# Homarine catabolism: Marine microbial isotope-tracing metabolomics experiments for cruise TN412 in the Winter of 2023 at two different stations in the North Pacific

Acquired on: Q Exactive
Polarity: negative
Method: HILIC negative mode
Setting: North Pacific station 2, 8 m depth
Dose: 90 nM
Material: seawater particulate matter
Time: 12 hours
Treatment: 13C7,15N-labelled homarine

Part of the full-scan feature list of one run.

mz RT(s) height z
732.094 10 1.7e5 -
767.414 10 1.4e5 -
336.327 10 1.1e5 -
356.904 10 9.8e4 -
124.001 10 9.4e4 -
377.983 10 8.0e4 -
683.440 11 1.7e5 -
560.316 11 1.6e5 -
123.970 11 1.1e5 -
420.864 11 9.2e4 -
643.797 11 7.3e4 -
63.999 12 6.9e4 -
61.017 16 2.4e5 -
61.036 16 6.9e4 -
158.934 16 4.0e4 -
146.024 17 4.5e4 -
200.094 18 6.4e4 -
119.024 18 6.4e4 -
94.029 18 5.0e4 -
749.760 18 4.9e4 -
61.017 19 3.4e5 -
666.281 20 6.1e4 -
101.988 20 4.1e4 -
580.813 21 4.1e4 -
61.004 23 8.6e4 -
185.975 23 7.5e4 -
80.916 23 5.4e4 -
202.073 23 4.5e4 -
95.060 23 4.5e4 -
418.851 23 4.3e4 -
187.062 24 6.3e4 -
148.062 24 4.4e4 -
633.294 25 6.2e4 -
61.001 26 4.0e5 -
174.078 26 6.0e4 -
92.032 26 5.8e4 -
110.043 26 4.8e4 -
183.067 26 4.4e4 -
135.055 27 5.3e4 -
719.264 29 5.4e4 2
